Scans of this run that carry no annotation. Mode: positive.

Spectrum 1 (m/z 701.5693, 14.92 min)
"mz","Relative"
"701.5688","54"
"184.0761","100"
"125.0018","25"
"86.0983","37"
"71.0748","3"
"60.0825","8"

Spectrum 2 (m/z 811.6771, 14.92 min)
"mz","Relative"
"185.0795","9"
"184.0760","100"
"125.0018","28"
"98.9860","4"
"87.1016","4"
"86.0983","41"
"71.0747","5"
"60.0825","9"

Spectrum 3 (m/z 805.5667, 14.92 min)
"mz","Relative"
"805.5651","100"
"782.5776","2"
"781.5610","1"
"622.4988","3"
"314.2817","1"
"313.2782","1"
"185.0793","1"
"184.0761","16"
"147.9876","1"
"146.9839","26"
"133.1030","1"
"125.0017","4"
"119.0873","1"
"117.0715","1"
"109.1029","1"
"105.0718","2"
"95.0875","3"
"93.0717","2"
"91.0561","5"
"87.1015","2"
"86.0983","24"
"85.1029","2"
"83.0872","1"
"81.0717","3"
"79.0561","2"
"71.0873","3"
"71.0747","4"
"69.0717","2"
"67.0560","4"
"60.0823","1"
"57.0716","5"
"56.0511","1"
"55.0557","1"

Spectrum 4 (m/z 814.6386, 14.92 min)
"mz","Relative"
"185.0796","12"
"184.0761","100"
"125.0019","25"
"87.1016","5"
"86.0983","38"
"71.0747","4"
"60.0825","9"

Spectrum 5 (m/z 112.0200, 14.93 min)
"mz","Relative"
"112.0199","24"
"107.0142","12"
"100.0133","21"
"98.0092","100"
"97.0113","18"
"89.0039","95"
"88.0059","12"
"84.0823","7"
"55.0558","8"
"53.0315","5"

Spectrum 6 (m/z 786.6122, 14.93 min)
"mz","Relative"
"786.6105","56"
"184.0761","100"
"125.0019","23"
"98.9859","3"
"86.0983","35"
"71.0747","4"
"60.0825","8"

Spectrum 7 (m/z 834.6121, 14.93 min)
"mz","Relative"
"834.6110","60"
"184.0761","100"
"125.0018","28"
"98.9861","4"
"86.0983","45"
"71.0747","5"
"60.0825","10"

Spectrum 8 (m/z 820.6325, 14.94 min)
"mz","Relative"
"820.6382","50"
"184.0761","100"
"125.0019","28"
"104.1089","4"
"98.9860","4"
"86.0983","47"
"71.0747","5"
"60.0825","9"

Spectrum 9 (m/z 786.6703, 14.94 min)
"mz","Relative"
"184.0761","100"
"125.0018","26"
"98.9860","3"
"86.0983","41"
"71.0747","4"
"60.0825","9"

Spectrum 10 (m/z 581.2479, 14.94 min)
"mz","Relative"
"581.2471","100"
"537.2560","2"
"521.2232","2"
"507.2122","2"
"504.2097","1"
"475.2189","2"
"463.2204","12"
"461.2061","3"
"449.2057","2"
"448.1925","2"
"447.1894","7"
"433.1732","2"
"419.1955","2"
"328.1493","3"
"299.1440","2"
"297.1277","14"
"295.1122","33"
"283.1115","38"
"274.1356","2"
"255.1163","4"
"253.1006","33"
"251.1200","3"
"241.1006","22"
"240.0926","2"
"238.1131","2"
"237.1054","5"
"229.0991","2"
"227.1200","4"
"226.0766","6"
"225.1057","19"
"213.1052","4"
"212.0970","3"
"209.1100","3"
"198.0816","2"
"197.1101","2"
"92.1168","2"

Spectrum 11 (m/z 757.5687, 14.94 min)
"mz","Relative"
"185.0794","11"
"184.0760","100"
"125.0018","32"
"98.9859","5"
"87.1017","5"
"86.0983","43"
"71.0748","5"
"60.0825","11"

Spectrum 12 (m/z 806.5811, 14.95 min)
"mz","Relative"
"806.5802","69"
"184.0761","100"
"125.0019","27"
"98.9862","4"
"86.0983","43"
"71.0747","5"
"60.0825","9"

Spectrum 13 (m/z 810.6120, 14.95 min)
"mz","Relative"
"810.6111","73"
"184.0761","100"
"125.0019","27"
"98.9860","3"
"86.0983","42"
"71.0748","4"
"60.0825","9"

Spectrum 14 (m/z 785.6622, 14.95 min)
"mz","Relative"
"185.0796","11"
"184.0761","100"
"125.0019","27"
"98.9861","4"
"87.1016","5"
"86.0983","41"
"71.0747","4"
"60.0825","9"

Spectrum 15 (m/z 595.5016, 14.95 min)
"mz","Relative"
"595.5002","11"
"577.4921","100"
"559.4773","16"
"435.3539","12"
"405.3794","7"
"391.3625","8"
"375.3661","6"
"279.2359","4"
"169.1240","3"
"151.1140","3"
"149.1352","5"
"147.1193","5"
"139.1135","14"
"135.1189","4"
"133.1032","6"
"123.1189","7"
"121.1033","26"
"119.0875","6"
"111.1191","4"
"109.1028","13"
"107.0875","7"
"105.0719","8"
"97.1030","12"
"97.0667","3"
"95.0875","24"
"93.0719","17"
"91.0561","3"
"83.0873","15"
"83.0508","4"
"81.0718","35"
"79.0561","9"
"71.0872","4"
"69.0716","28"
"67.0560","23"
"57.0715","6"
"55.0560","17"

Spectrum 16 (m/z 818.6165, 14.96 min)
"mz","Relative"
"818.6155","72"
"184.0761","100"
"146.9841","7"
"125.0018","27"
"104.1089","3"
"98.9859","3"
"86.0983","48"
"71.0748","6"
"60.0825","8"
"57.0715","3"

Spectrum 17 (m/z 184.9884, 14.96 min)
"mz","Relative"
"184.9882","13"
"171.9803","4"
"161.9720","28"
"156.9930","16"
"155.9852","19"
"150.9800","5"
"148.9639","10"
"143.9834","3"
"140.9974","13"
"139.9900","30"
"133.9766","17"
"132.9687","58"
"120.9668","6"
"117.9818","31"
"116.9739","100"
"115.9660","40"
"114.9582","56"
"98.9629","13"
"92.9499","6"
"86.0982","6"
"75.9471","5"
"74.9392","8"
"58.9442","12"
"57.9364","4"

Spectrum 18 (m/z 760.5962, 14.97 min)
"mz","Relative"
"760.5941","75"
"184.0760","100"
"125.0018","26"
"98.9861","4"
"86.0983","41"
"71.0748","4"
"60.0825","9"

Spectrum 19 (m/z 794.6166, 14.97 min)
"mz","Relative"
"794.6151","56"
"184.0760","100"
"125.0018","22"
"104.1089","3"
"98.9860","3"
"86.0983","39"
"71.0747","5"
"60.0824","8"

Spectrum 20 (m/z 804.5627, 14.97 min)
"mz","Relative"
"804.5622","100"
"621.4939","4"
"489.2439","1"
"313.2781","2"
"184.0762","12"
"146.9840","26"
"133.1031","1"
"125.0018","3"
"119.0875","2"
"109.1031","2"
"107.0873","1"
"105.0718","2"
"95.0875","4"
"93.0718","3"
"91.0561","5"
"86.0983","26"
"85.1031","2"
"83.0874","1"
"81.0717","4"
"79.0561","3"
"71.0873","4"
"71.0747","5"
"69.0716","2"
"67.0560","4"
"60.0824","1"
"57.0716","6"
"56.0511","1"
"55.0559","2"

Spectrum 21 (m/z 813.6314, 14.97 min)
"mz","Relative"
"185.0796","7"
"184.0761","100"
"125.0019","29"
"98.9860","4"
"86.0983","43"
"71.0747","4"
"60.0825","10"

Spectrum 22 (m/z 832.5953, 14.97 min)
"mz","Relative"
"832.5938","100"
"649.5239","2"
"184.0761","48"
"146.9839","20"
"125.0019","11"
"119.0875","1"
"109.1035","2"
"105.0718","2"
"98.9861","2"
"95.0875","4"
"93.0718","2"
"91.0559","3"
"86.0983","33"
"85.1029","1"
"81.0717","3"
"79.0561","2"
"71.0872","3"
"71.0747","6"
"69.0717","2"
"67.0560","3"
"60.0825","4"
"57.0715","4"
"56.0512","2"

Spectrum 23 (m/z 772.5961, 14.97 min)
"mz","Relative"
"772.5997","62"
"184.0761","100"
"125.0019","24"
"86.0983","36"
"71.0747","3"
"60.0825","8"

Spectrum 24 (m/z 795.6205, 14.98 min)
"mz","Relative"
"795.6190","58"
"185.0796","12"
"184.0760","100"
"146.9839","4"
"125.0018","27"
"104.1089","3"
"98.9859","3"
"87.1015","5"
"86.0983","43"
"71.0747","5"
"60.0825","9"

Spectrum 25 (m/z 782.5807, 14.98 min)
"mz","Relative"
"782.5797","71"
"184.0761","100"
"125.0018","25"
"98.9862","3"
"86.0983","41"
"71.0747","4"
"60.0825","8"

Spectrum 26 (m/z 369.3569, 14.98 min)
"mz","Relative"
"369.3566","100"
"259.2455","3"
"257.2306","3"
"243.2138","3"
"233.2295","3"
"215.1821","5"
"203.1822","3"
"201.1660","2"
"189.1663","3"
"175.1508","9"
"163.1510","3"
"161.1349","19"
"159.1188","2"
"149.1348","7"
"147.1189","26"
"135.1188","16"
"133.1030","9"
"123.1187","9"
"121.1032","7"
"119.0874","8"
"111.1187","2"
"109.1031","19"
"107.0873","10"
"105.0717","10"
"97.1031","5"
"95.0874","24"
"93.0718","9"
"91.0560","6"
"83.0873","8"
"81.0717","24"
"79.0561","5"
"71.0872","6"
"69.0716","11"
"67.0559","11"
"57.0716","5"
"55.0559","5"

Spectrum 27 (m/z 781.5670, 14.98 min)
"mz","Relative"
"781.5656","100"
"185.0797","12"
"184.0760","93"
"146.9839","16"
"125.0018","24"
"104.1089","4"
"98.9860","3"
"95.0874","3"
"87.1016","6"
"86.0983","46"
"81.0717","3"
"71.0747","6"
"67.0560","3"
"60.0825","8"

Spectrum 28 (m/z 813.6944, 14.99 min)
"mz","Relative"
"185.0797","6"
"184.0761","100"
"125.0019","27"
"104.1089","3"
"98.9860","4"
"86.0983","41"
"71.0747","4"
"60.0825","9"

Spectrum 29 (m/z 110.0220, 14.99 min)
"mz","Relative"
"110.0220","11"
"99.0153","3"
"96.0113","15"
"87.0059","100"
"78.0005","10"

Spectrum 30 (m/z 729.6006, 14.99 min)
"mz","Relative"
"729.6008","46"
"184.0761","100"
"125.0018","24"
"98.9862","3"
"86.0983","38"
"71.0747","4"
"60.0825","8"

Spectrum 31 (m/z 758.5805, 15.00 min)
"mz","Relative"
"758.5799","66"
"184.0761","100"
"125.0019","25"
"98.9861","3"
"86.0983","40"
"71.0747","4"
"60.0825","8"

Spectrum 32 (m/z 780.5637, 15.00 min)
"mz","Relative"
"780.5630","84"
"184.0761","100"
"146.9839","16"
"125.0018","27"
"104.1089","3"
"98.9860","3"
"95.0873","3"
"86.0983","49"
"81.0718","4"
"71.0747","6"
"60.0825","9"
"57.0715","3"

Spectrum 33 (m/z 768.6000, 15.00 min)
"mz","Relative"
"768.5984","71"
"184.0761","100"
"125.0018","25"
"104.1089","3"
"98.9861","3"
"86.0983","40"
"71.0748","3"
"60.0825","10"

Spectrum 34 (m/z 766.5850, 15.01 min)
"mz","Relative"
"766.5851","63"
"184.0761","100"
"125.0019","24"
"86.0983","41"
"71.0747","5"
"60.0825","9"

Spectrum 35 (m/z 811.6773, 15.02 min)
"mz","Relative"
"185.0797","9"
"184.0762","100"
"125.0019","24"
"98.9861","3"
"87.1016","3"
"86.0983","37"
"71.0747","4"
"60.0825","9"

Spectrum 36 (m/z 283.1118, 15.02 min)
"mz","Relative"
"283.1118","100"
"255.1163","16"
"241.1006","80"
"240.0923","10"
"239.0851","3"
"229.0999","7"
"227.1211","7"
"226.0769","19"
"225.0686","4"
"213.1052","15"
"212.0964","8"
"211.0893","3"
"210.0944","3"
"198.0808","9"
"197.0732","4"
"185.1094","3"
"55.0197","3"

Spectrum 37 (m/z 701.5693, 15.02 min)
"mz","Relative"
"701.5692","47"
"184.0762","100"
"125.0019","24"
"98.9861","3"
"86.0983","34"
"71.0748","3"
"60.0825","8"

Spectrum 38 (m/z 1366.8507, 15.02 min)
"mz","Relative"
"1366.8447","15"
"786.6099","15"
"784.5933","10"
"783.5827","6"
"782.5782","78"
"781.5639","8"
"780.5583","4"
"577.5286","3"
"184.0760","100"
"146.9839","28"
"125.0018","23"
"98.9862","4"
"95.0874","5"
"86.0983","49"
"81.0718","4"
"71.0874","3"
"71.0747","9"
"69.0717","3"
"67.0559","4"
"60.0824","7"
"57.0716","4"

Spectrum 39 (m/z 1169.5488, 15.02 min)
"mz","Relative"
"1169.5323","3"
"585.2772","78"
"584.2695","29"
"583.2624","6"
"300.1464","6"
"299.1432","100"
"298.1302","7"
"297.1275","14"
"286.1348","7"
"271.1478","10"
"257.1318","3"
"240.1300","4"
"239.1210","5"
"227.1210","4"
"225.1053","6"
"211.0902","4"

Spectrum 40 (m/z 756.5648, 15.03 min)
"mz","Relative"
"756.5638","64"
"184.0761","100"
"125.0019","23"
"104.1089","3"
"86.0983","37"
"71.0748","4"
"60.0825","8"

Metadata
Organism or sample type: Homo sapiens
Study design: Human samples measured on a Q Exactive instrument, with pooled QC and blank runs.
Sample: method: Q Exactive
Study: data grenoble-08-06-2020-blabla
Repository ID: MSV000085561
